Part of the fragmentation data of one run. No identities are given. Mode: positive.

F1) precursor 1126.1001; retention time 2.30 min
strong (>30%): 188.069 205.095
medium (5-30%): 189.073 206.099 922.015
weak (<5%): 190.079 191.078 210.127 765.781 827.916 852.609

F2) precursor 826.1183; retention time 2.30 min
strong (>30%): 188.070 622.027
medium (5-30%): 205.096 206.104 623.035
weak (<5%): 189.071 190.066 259.101 265.091 489.089 562.232 625.029

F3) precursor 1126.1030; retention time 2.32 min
strong (>30%): 188.070 205.096
medium (5-30%): 206.098 922.002 922.050 923.036
weak (<5%): 117.056 132.079 144.081 146.061 159.089 189.071 667.135 714.048 921.943 924.262

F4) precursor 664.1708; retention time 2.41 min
strong (>30%): 293.098 437.148 566.195 567.194
medium (5-30%): 136.064 177.033 184.098 231.041 259.110 261.129 288.062 295.094 306.073 308.077 438.154 439.150 491.172 503.155 535.124 548.193 589.134 664.161

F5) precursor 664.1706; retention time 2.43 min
strong (>30%): 293.098 437.151 566.193
medium (5-30%): 159.058 177.033 184.095 231.041 259.107 261.122 288.062 295.091 325.100 335.083 357.084 438.156 439.147 535.128 548.186 567.195 568.192 664.165
weak (<5%): 306.070

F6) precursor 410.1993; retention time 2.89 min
strong (>30%): 110.072 120.082 156.077 258.095 275.121
medium (5-30%): 102.058 121.085 141.100 157.081 169.097 190.093 199.111 202.109 214.107 235.110 247.127 253.087 255.143 259.093 276.128 284.125 326.180

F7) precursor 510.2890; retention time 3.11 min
strong (>30%): 213.122
medium (5-30%): 72.080 84.076 110.069 116.071 129.102 155.082 156.074 157.096 158.090 159.077 167.081 169.099 183.148 185.091 203.100 211.142 213.084 214.123 292.117 300.156 405.223

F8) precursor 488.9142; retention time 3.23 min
strong (>30%): 183.149 211.142 279.132 376.183
medium (5-30%): 98.062 110.072 116.076 120.081 126.053 136.076 185.088 187.103 187.146 199.106 201.130 212.146 215.138 226.118 227.102 280.134 377.188 433.177

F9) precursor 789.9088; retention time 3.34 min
strong (>30%): 129.102 226.118
medium (5-30%): 102.056 120.080 130.048 130.103 139.088 183.077 183.152 185.092 199.107 211.143 213.085 213.121 215.138 240.132 244.128 313.187 337.152 357.168 415.163 544.201

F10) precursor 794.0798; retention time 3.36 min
strong (>30%): 129.101 226.117
medium (5-30%): 84.082 86.100 101.072 161.091 175.109 183.149 195.078 209.094 211.141 213.088 222.124 227.062 227.121 240.135 244.128 313.185 355.159 372.186 442.228 544.199

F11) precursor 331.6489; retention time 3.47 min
strong (>30%): 120.081 235.119
medium (5-30%): 102.053 103.056 110.063 111.078 121.082 162.098 166.061 201.119 207.124 212.123 213.011 257.140 258.140 270.193 280.203 285.137
weak (<5%): 172.140 202.032 254.134

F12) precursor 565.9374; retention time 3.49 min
strong (>30%): 102.056 104.053 129.103 147.111 201.087 226.118
medium (5-30%): 86.101 173.088 185.091 185.167 197.124 213.084 215.144 235.106 244.130 262.136 344.131 373.173 409.211 537.300 539.259 544.207

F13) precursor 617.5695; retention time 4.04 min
strong (>30%): 102.056 110.071 127.088 128.068 129.095 133.061 136.081 159.093 185.094 187.103 213.080 226.160 245.071 279.175 284.056 308.184 315.028 321.691 397.180 404.186 412.207 431.243

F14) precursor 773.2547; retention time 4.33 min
strong (>30%): 463.181
medium (5-30%): 84.084 102.054 129.102 197.118 201.119 211.143 463.128 464.186 465.189 480.276
weak (<5%): 104.056 143.116 219.151 229.084 257.126 292.142 302.155 311.217 436.261 446.704 463.090

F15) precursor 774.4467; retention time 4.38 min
strong (>30%): 480.276 481.278 498.284
medium (5-30%): 183.142 214.122 258.102 284.116 343.237 355.254 356.263 376.154 462.267 463.167 463.193 463.270 471.236 482.289 496.270 499.284 516.297 517.295 538.280

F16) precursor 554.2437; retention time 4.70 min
strong (>30%): 148.004 554.246
medium (5-30%): 359.235 395.254 413.264 462.272 484.246 485.253 502.259 503.264 520.264 520.284 536.231 538.282
weak (<5%): 149.999 226.154 378.243 396.262 414.275 518.227 533.196 537.238

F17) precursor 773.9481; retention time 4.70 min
strong (>30%): 462.264 480.277 498.289 516.298
medium (5-30%): 338.253 463.265 464.267 481.282 498.234 499.291 500.278 501.289 517.303
weak (<5%): 126.021 136.073 208.059 209.134 354.157 465.273 482.278 483.293 516.241

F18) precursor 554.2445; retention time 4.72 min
strong (>30%): 148.004 554.244
medium (5-30%): 337.252 395.245 396.259 413.266 484.247 485.258 502.267 518.225 536.234 537.249 538.272 538.300
weak (<5%): 149.012 211.141 229.157 377.246 414.275 462.270 503.270 520.267

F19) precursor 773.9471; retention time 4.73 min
strong (>30%): 462.266 480.274 498.294 516.302
medium (5-30%): 175.150 289.129 319.236 337.246 338.253 463.267 464.266 481.276 482.274 498.194 499.254 499.286 500.283 517.302 538.271
weak (<5%): 227.154 401.210 498.499

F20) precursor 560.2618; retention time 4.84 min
strong (>30%): 560.261
medium (5-30%): 558.264
weak (<5%): 173.137 227.200 232.139 239.057 261.179 266.172 327.088

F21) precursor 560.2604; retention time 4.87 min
strong (>30%): 560.260
medium (5-30%): 158.124 187.041 209.130 378.964 486.252 554.235
weak (<5%): 132.083 149.132 224.862 255.126 266.078 312.142 337.255 340.827 455.942 462.265 485.247 487.245 506.233 524.193 558.243

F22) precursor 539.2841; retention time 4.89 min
strong (>30%): 148.003 413.265
medium (5-30%): 227.137 337.253 377.238 395.256 396.253 414.268 415.265 484.249 485.251 502.266 503.262 520.269
weak (<5%): 146.021 149.985 181.048 283.066 359.233 458.304 462.277 464.268

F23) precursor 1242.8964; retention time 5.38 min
strong (>30%): 426.319 817.581 818.587 834.606
medium (5-30%): 355.262 373.272 427.321 431.272 819.588 835.612 836.616 839.564
weak (<5%): 356.267 374.275 391.285 428.324 799.571 800.585 840.576

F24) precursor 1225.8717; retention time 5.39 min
strong (>30%): 373.272 817.583 818.593
medium (5-30%): 355.259 356.260 374.273 391.283 799.577 800.574 819.596
weak (<5%): 136.073 337.250 375.277 392.289 431.270 781.544 801.573 818.488 820.604

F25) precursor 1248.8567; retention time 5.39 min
strong (>30%): 431.277 839.564 840.568
medium (5-30%): 374.278 426.322 427.321 428.331 432.273 818.586 819.587 835.610 836.619 841.575
weak (<5%): 373.273 433.285 449.292 817.582 820.574 820.602 834.630 839.464 842.567

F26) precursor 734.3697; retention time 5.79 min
strong (>30%): 152.070 188.091 220.035 488.277
medium (5-30%): 122.061 129.099 134.059 136.075 140.071 153.074 170.082 226.126 276.057 383.165 410.260 488.217 489.276 490.281 518.283 519.285 536.293 537.312

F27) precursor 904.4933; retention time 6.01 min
strong (>30%): 490.287
medium (5-30%): 104.108 431.215 491.291 492.295
weak (<5%): 432.219

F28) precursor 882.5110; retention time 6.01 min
strong (>30%): 468.306
medium (5-30%): 104.108 184.073 469.309 490.287
weak (<5%): 437.192 450.293 451.298 470.309

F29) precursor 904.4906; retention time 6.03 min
strong (>30%): 490.289
medium (5-30%): 104.109 431.209 491.287 492.298
weak (<5%): 119.051 120.081 183.147 185.170 199.110 215.128 227.101 297.246 347.183 359.040 437.199 453.168 468.303 469.345 508.142 546.520 723.886

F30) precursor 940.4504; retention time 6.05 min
strong (>30%): 313.272 532.301 533.308 580.322
medium (5-30%): 152.070 206.101 220.026 314.274 454.291 468.305 490.284 514.293 532.242 562.306 563.314 581.330 616.333 742.373 760.392 778.398 904.446 940.444

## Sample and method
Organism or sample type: Mus musculus
Instrument: maXis 4G
Study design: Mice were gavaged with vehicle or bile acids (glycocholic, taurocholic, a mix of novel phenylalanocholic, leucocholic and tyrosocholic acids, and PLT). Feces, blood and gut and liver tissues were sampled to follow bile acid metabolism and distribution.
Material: stomach
Treatment: glycocholic acid gavage
Extract: methanol-water (7:3)
Study: Bile acids gavage experiment
